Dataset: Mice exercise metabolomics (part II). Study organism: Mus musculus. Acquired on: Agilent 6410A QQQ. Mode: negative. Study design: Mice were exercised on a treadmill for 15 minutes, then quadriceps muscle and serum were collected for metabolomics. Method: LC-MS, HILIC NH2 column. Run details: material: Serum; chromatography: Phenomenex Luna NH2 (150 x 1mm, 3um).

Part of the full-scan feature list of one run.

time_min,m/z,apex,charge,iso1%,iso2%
1.57,1015.224,1.3e3,1,89,110
1.57,174.958,9.5e2,-,-,-
1.57,1089.243,9.0e2,1,74,94
1.57,797.166,8.0e2,-,-,-
1.59,91.025,1.6e3,-,-,-
1.59,241.218,1.1e3,-,-,-
1.59,371.070,9.1e2,-,-,-
1.59,722.148,8.8e2,1,56,-
1.61,645.131,1.0e3,-,-,-
1.61,225.030,9.8e2,-,-,-
1.61,646.127,7.4e2,-,-,-
1.61,353.141,6.9e2,-,-,-
1.62,298.048,1.0e3,-,-,-
1.64,265.035,1.5e3,-,-,-
1.64,225.082,1.4e3,-,-,-
1.64,393.279,1.2e3,-,-,-
1.64,156.952,7.9e2,-,-,-
1.64,794.950,7.2e2,-,-,-
1.64,494.977,6.9e2,-,-,-
1.66,92.931,8.5e2,-,-,-
1.67,130.994,1.0e3,-,-,-
1.67,280.987,9.5e2,-,-,-
1.67,389.294,9.0e2,-,-,-
1.69,211.070,1.1e3,-,-,-
1.69,234.007,9.6e2,-,-,-
1.69,197.811,8.6e2,-,-,-
1.69,293.184,7.9e2,-,-,-
1.72,235.002,1.3e3,-,-,-
1.72,484.237,7.7e2,-,-,-
1.72,693.347,6.8e2,-,-,-
1.74,607.382,1.3e3,1,51,-
1.74,502.249,1.2e3,-,-,-
1.74,318.155,1.0e3,-,-,-
1.74,334.148,9.9e2,-,-,-
1.74,677.362,9.7e2,-,-,-
1.74,361.194,9.0e2,-,-,-
1.74,755.461,8.8e2,-,-,-
1.74,809.447,7.2e2,-,-,-
1.76,275.112,1.3e3,-,-,-
1.76,432.265,1.2e3,-,-,-
1.76,486.255,1.2e3,-,-,-
1.76,174.065,1.1e3,-,-,-
1.76,304.067,9.9e2,-,-,-
1.76,661.370,9.4e2,-,-,-
1.76,505.275,7.9e2,-,-,-
1.76,543.291,7.7e2,-,-,-
1.76,290.074,7.6e2,-,-,-
1.76,530.285,7.5e2,-,-,-
1.76,689.360,7.4e2,-,-,-
1.76,619.333,7.0e2,-,-,-
1.77,316.070,1.5e3,-,-,-
1.77,489.287,1.5e3,-,-,-
1.77,192.074,1.4e3,-,-,-
1.77,333.111,1.3e3,-,-,-
1.77,253.023,1.1e3,-,-,-
1.77,263.059,1.1e3,-,-,-
1.77,663.369,9.0e2,-,-,-
1.77,416.157,8.6e2,-,-,-
1.77,175.165,8.5e2,-,-,-
1.77,662.370,8.0e2,-,-,-
1.77,505.264,7.5e2,-,-,-
1.79,390.133,1.6e3,-,-,-
1.79,529.286,1.2e3,-,-,-
1.79,277.054,1.0e3,-,-,-
1.79,130.996,9.5e2,-,-,-
1.79,513.293,9.4e2,-,-,-
1.79,277.131,9.0e2,-,-,-
1.79,475.304,8.5e2,1,51,-
1.79,444.241,7.5e2,-,-,-
1.81,329.097,1.4e3,-,-,-
1.81,257.051,1.2e3,-,-,-
1.81,374.150,8.3e2,-,-,-
1.81,494.299,8.2e2,-,-,-
1.81,404.236,7.6e2,-,-,-
1.81,491.257,7.5e2,-,-,-
1.82,152.942,1.6e3,-,-,-
1.82,515.285,1.0e3,-,-,-
1.82,170.838,8.9e2,-,-,-
1.82,367.071,8.4e2,-,-,-
1.82,233.928,8.1e2,-,-,-
1.82,582.371,7.2e2,-,-,-
1.82,340.044,7.1e2,-,-,-
1.84,503.277,1.1e3,-,-,-
1.84,635.360,9.3e2,-,-,-
1.84,352.042,7.2e2,-,-,-
1.84,198.901,7.2e2,-,-,-
1.84,247.186,6.8e2,-,-,-
1.86,61.992,1.2e3,-,-,-
1.86,416.271,1.0e3,-,-,-
1.86,94.985,9.4e2,-,-,-
1.86,164.981,7.1e2,-,-,-
1.87,180.932,1.1e3,-,-,-
1.87,181.003,1.1e3,-,-,-
1.87,98.954,1.0e3,-,-,-
1.87,195.040,7.1e2,-,-,-
1.87,594.969,7.0e2,-,-,-
1.87,238.893,6.9e2,-,-,-
1.89,134.975,1.3e3,-,-,-
1.89,288.912,1.1e3,-,-,-
1.89,1168.256,9.2e2,-,-,-
1.89,156.955,8.7e2,-,-,-
1.89,246.903,8.1e2,-,-,-
1.89,155.950,7.1e2,-,-,-
1.91,447.274,1.2e3,-,-,-
1.91,254.965,1.2e3,-,-,-
1.91,434.297,7.9e2,-,-,-
1.91,135.974,7.4e2,-,-,-
1.92,449.293,1.3e3,-,-,-
1.92,230.919,1.1e3,-,-,-
1.92,250.985,1.1e3,-,-,-
1.92,501.266,9.3e2,-,-,-
1.92,138.944,8.0e2,-,-,-
1.92,390.258,7.8e2,-,-,-
1.92,230.985,7.1e2,-,-,-
1.94,581.371,1.2e3,-,-,-
1.94,174.956,1.2e3,-,-,-
1.94,417.078,1.0e3,-,-,-
1.94,170.835,8.9e2,-,-,-
1.94,233.925,7.3e2,-,-,-
1.94,1095.237,7.3e2,-,-,-
1.96,1163.265,1.7e3,1,109,-
1.96,721.148,1.2e3,-,-,-
1.96,300.932,9.7e2,-,-,-
1.96,222.953,9.6e2,-,-,-
1.97,459.311,8.7e2,-,-,-
1.99,257.822,1.4e3,-,-,-
1.99,473.284,7.1e2,-,-,-
2.01,255.824,1.5e3,-,-,-
2.01,219.848,1.1e3,-,-,-
2.01,241.218,7.7e2,-,-,-
2.02,393.279,1.7e3,1,29,45
2.02,261.057,1.5e3,-,-,-
2.02,389.291,1.1e3,-,-,-
2.02,655.554,1.0e3,1,59,-
2.02,659.539,1.0e3,1,48,48
2.02,316.076,8.0e2,-,-,-
2.02,168.966,7.7e2,-,-,-
2.04,407.260,8.9e2,-,-,-
2.04,281.251,8.8e2,-,-,-
2.04,411.245,8.7e2,-,-,-
2.04,720.152,8.6e2,-,-,-
2.04,130.992,7.6e2,-,-,-
2.06,719.152,1.1e3,-,-,-
2.06,192.071,7.7e2,-,-,-
2.06,722.148,6.9e2,-,-,-
2.06,647.130,6.9e2,-,-,-
2.07,194.937,1.5e3,-,-,-
2.09,259.817,7.3e2,-,-,-
2.11,210.932,1.6e3,-,-,-
2.11,162.840,1.1e3,-,-,-
2.11,156.952,1.0e3,-,-,-
2.11,221.842,9.3e2,-,-,-
2.11,274.053,6.9e2,-,-,-
2.12,160.843,1.1e3,-,-,-
2.12,174.951,1.1e3,-,-,-
2.14,417.076,9.6e2,1,46,-
2.14,225.160,7.0e2,-,-,-
2.16,173.956,9.2e2,-,-,-
2.16,176.927,7.8e2,-,-,-
2.17,174.922,8.4e2,-,-,-
2.21,299.120,7.1e2,-,-,-
2.22,129.093,1.3e3,-,-,-
2.22,261.132,8.2e2,-,-,-
2.22,168.965,7.5e2,-,-,-
2.26,205.109,1.6e3,-,-,-
2.27,92.928,1.6e3,-,-,-
2.31,177.041,8.4e2,-,-,-
2.31,390.816,7.5e2,-,-,-
2.31,131.087,7.0e2,-,-,-
2.32,268.801,1.3e3,-,-,-
2.32,269.245,9.7e2,-,-,-
2.34,330.917,1.3e3,-,-,-
2.34,354.855,1.0e3,-,-,-
2.34,115.040,9.3e2,-,-,-
2.36,150.887,8.1e2,-,-,-
2.36,168.961,7.5e2,-,-,-
2.37,94.925,1.0e3,-,-,-
2.37,152.884,9.4e2,-,-,-
2.39,121.029,1.6e3,-,-,-
2.39,199.170,1.4e3,-,-,-
2.39,388.818,1.1e3,-,-,-
2.39,270.798,8.9e2,-,-,-
2.39,266.803,7.4e2,-,-,-
2.41,386.819,1.2e3,-,-,-
2.42,351.217,8.0e2,-,-,-
2.42,481.215,7.1e2,-,-,-
2.44,185.083,1.2e3,-,-,-
2.44,325.183,8.9e2,-,-,-
2.44,455.207,7.5e2,-,-,-
2.44,505.254,7.1e2,-,-,-
2.46,258.919,1.5e3,-,-,-
2.46,317.156,1.2e3,-,-,-
2.46,855.980,1.1e3,-,-,-
2.46,471.214,1.1e3,-,-,-
2.46,347.168,1.0e3,-,-,-
2.46,457.198,1.0e3,-,-,-
2.46,390.819,9.9e2,-,-,-
2.46,415.195,9.5e2,-,-,-
2.46,269.248,9.5e2,-,-,-
2.46,545.258,9.1e2,-,-,-
